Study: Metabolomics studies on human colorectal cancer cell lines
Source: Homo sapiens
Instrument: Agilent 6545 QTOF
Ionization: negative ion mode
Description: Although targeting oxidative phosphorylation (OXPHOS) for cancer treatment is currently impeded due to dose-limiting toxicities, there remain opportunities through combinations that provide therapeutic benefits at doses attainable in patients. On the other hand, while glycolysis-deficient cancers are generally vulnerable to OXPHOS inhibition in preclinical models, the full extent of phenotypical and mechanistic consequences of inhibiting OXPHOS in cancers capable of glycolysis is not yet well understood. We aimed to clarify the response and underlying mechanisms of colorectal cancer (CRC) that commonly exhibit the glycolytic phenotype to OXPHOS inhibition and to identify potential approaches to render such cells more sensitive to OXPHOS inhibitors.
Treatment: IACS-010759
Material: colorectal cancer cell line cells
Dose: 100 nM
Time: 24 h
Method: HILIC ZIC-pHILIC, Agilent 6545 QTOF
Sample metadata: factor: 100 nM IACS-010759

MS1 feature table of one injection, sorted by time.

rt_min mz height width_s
11.00 310.028 2.7e3 26
11.00 293.196 2.4e3 33
11.00 114.037 2.3e3 17
11.02 115.034 8.8e3 20
11.02 221.012 7.1e3 19
11.02 239.158 4.8e3 255
11.02 114.024 4.3e3 17
11.02 339.038 2.5e3 27
11.03 90.027 7.0e3 26
11.03 211.009 2.7e3 22
11.03 347.102 2.2e3 6
11.04 560.899 8.3e3 57
11.04 281.003 4.2e3 68
11.04 133.031 2.6e3 24
11.04 87.009 2.5e3 27
11.05 147.045 1.0e4 24
11.05 147.060 5.4e3 25
11.05 204.082 3.0e3 24
11.06 338.036 1.0e4 28
11.06 204.064 5.6e3 28
11.06 326.032 3.3e3 57
11.06 352.158 2.6e3 3
11.06 271.976 2.2e3 29
11.07 166.070 4.2e3 284
11.08 338.058 5.5e3 29
11.08 261.097 3.1e3 19
11.08 419.078 2.1e3 95
11.11 288.986 9.0e3 27
11.11 103.056 2.9e3 18
11.11 445.980 2.9e3 20
11.11 272.979 2.2e3 18
11.12 189.076 4.4e3 22
11.12 444.995 3.7e3 6
11.12 189.093 2.2e3 21
11.13 146.061 1.1e4 23
11.13 311.188 2.9e3 42
11.13 436.110 2.6e3 17
11.13 289.986 2.3e3 13
11.14 394.998 4.8e3 14
11.14 603.987 3.0e3 7
11.14 270.035 2.2e3 22
11.21 435.106 7.6e3 24
11.21 391.093 2.2e3 34
11.22 248.052 2.1e3 7
11.23 480.970 2.2e3 196
11.24 544.991 2.6e3 6
11.25 120.053 5.7e3 11
11.26 226.083 3.1e3 16
11.26 494.994 2.8e3 6
11.28 96.978 3.3e3 28
11.28 96.990 2.4e3 10
11.28 138.000 2.1e3 15
11.29 247.452 3.2e3 9
11.31 394.997 4.2e3 8
11.31 418.098 4.1e3 17
11.32 469.944 3.2e3 715
11.32 174.077 2.9e3 24
11.34 416.112 3.3e3 15
11.34 188.956 2.2e3 26
11.35 444.996 3.5e3 18
11.38 295.003 2.5e3 8
11.41 544.991 2.3e3 8
11.46 258.940 3.3e3 67
11.46 313.952 2.2e3 14
11.47 108.020 2.2e3 13
11.48 187.058 1.0e4 3
11.48 250.976 2.3e3 44
11.48 95.993 2.2e3 8
11.49 394.998 4.6e3 14
11.50 146.980 3.9e3 33
11.51 146.966 7.8e3 32
11.56 985.001 5.5e3 726
11.56 139.015 2.4e3 6
11.57 189.036 2.2e3 40
11.59 295.001 2.2e3 19
11.59 313.951 2.1e3 5
11.62 191.017 2.2e3 41
11.64 303.110 2.4e3 24
11.68 416.112 2.9e3 5
11.70 247.455 2.6e3 9
11.73 603.986 2.5e3 6
11.74 283.163 3.3e3 25
11.75 161.061 3.4e3 24
11.75 112.028 2.3e3 6
11.75 280.078 2.3e3 12
11.77 215.065 2.3e3 29
11.78 444.996 3.5e3 7
11.79 161.045 5.8e3 26
11.79 373.086 2.3e3 3
11.81 331.001 2.8e3 74
11.82 281.132 3.6e3 25
11.82 255.981 2.1e3 31
11.83 281.111 7.7e3 23
11.83 135.104 2.7e3 20
11.84 1049.036 3.4e3 28
11.84 189.076 2.4e3 29
11.85 267.159 2.8e3 32
11.85 191.027 2.1e3 5
11.86 279.079 8.2e3 20
11.86 394.998 4.7e3 9
11.87 213.013 8.1e3 27
11.87 150.033 5.0e3 28
11.87 176.072 2.7e3 22
11.88 213.030 4.2e3 28
11.88 409.945 2.3e3 21
11.91 176.056 5.6e3 20
11.91 418.099 3.7e3 27
11.92 155.024 9.1e3 26
11.92 111.033 8.1e3 26
11.92 212.018 2.1e3 23
11.93 694.958 2.6e3 45
11.93 257.098 2.3e3 17
11.94 150.017 9.4e3 28
11.94 120.053 5.6e3 17
11.94 281.002 3.9e3 28
11.95 130.040 7.6e3 19
11.95 130.053 4.1e3 19
11.95 224.023 2.9e3 28
11.95 603.988 2.7e3 12
11.97 304.000 2.9e3 23
11.97 144.975 2.5e3 22
11.99 257.077 4.1e3 20
11.99 444.995 3.5e3 5
11.99 247.458 2.6e3 5
12.00 304.003 3.2e3 10
12.02 373.083 3.2e3 21
12.02 488.962 2.4e3 151
12.03 60.993 1.1e4 26
12.03 61.003 6.2e3 24
12.03 208.028 5.1e3 22
12.04 295.002 2.1e3 15
12.05 208.045 2.6e3 19
12.05 202.108 2.1e3 18
12.06 112.018 4.0e3 17
12.06 345.000 3.7e3 16
12.09 416.112 3.6e3 5
12.09 303.022 2.9e3 16
12.10 379.976 2.1e3 22
12.11 173.078 3.2e3 22
12.13 154.037 3.9e3 193
12.17 435.105 4.5e3 12
12.18 311.188 2.8e3 44
12.21 560.899 7.8e3 24
12.21 494.994 3.3e3 14
12.23 173.057 5.5e3 22
12.23 81.046 2.5e3 19
12.23 373.087 2.5e3 5
12.26 325.204 2.6e3 46
12.26 140.986 2.3e3 20
12.27 353.080 4.4e3 24
12.28 352.098 7.1e3 60
12.28 169.098 3.3e3 60
12.30 174.956 2.4e3 16
12.32 189.033 2.8e3 25
12.32 373.083 2.7e3 19
12.33 138.001 2.5e3 24
12.36 178.072 2.1e3 22
12.38 304.053 4.8e3 28
12.38 304.072 2.6e3 22
12.39 365.998 3.3e3 16
12.39 603.986 2.7e3 5
12.39 295.003 2.3e3 25
12.41 131.105 7.2e3 22
12.41 544.991 2.7e3 10
12.41 694.958 2.5e3 164
12.43 247.166 2.3e3 14
12.44 170.080 3.1e3 26
12.45 394.998 4.4e3 14
12.46 283.163 5.4e3 20
12.46 104.048 5.3e3 22
12.46 283.183 2.8e3 20
12.47 120.053 5.7e3 20
12.47 144.030 3.5e3 21
12.47 147.029 3.1e3 37
12.48 320.031 5.8e3 9
12.48 126.020 3.2e3 20
12.48 208.023 2.2e3 18
12.49 84.057 7.6e3 21
12.52 98.037 9.1e3 21
12.52 281.002 3.6e3 16
12.52 416.112 3.4e3 9
12.52 243.086 2.2e3 27
12.52 430.972 2.1e3 11
12.54 231.021 4.2e3 26
12.54 72.056 4.2e3 22
12.54 321.013 2.4e3 8
12.55 298.913 2.8e3 64
12.55 117.038 2.3e3 25
12.55 321.011 2.2e3 25
12.56 72.046 8.4e3 21
12.57 168.028 3.6e3 18
12.58 104.035 1.0e4 21
12.58 173.082 6.7e3 26
12.58 344.999 4.0e3 151
12.61 245.004 2.4e3 55
12.63 444.997 3.1e3 13
12.66 380.976 3.3e3 325
12.66 326.031 3.0e3 49
12.66 603.986 2.7e3 10
12.66 247.451 2.5e3 9
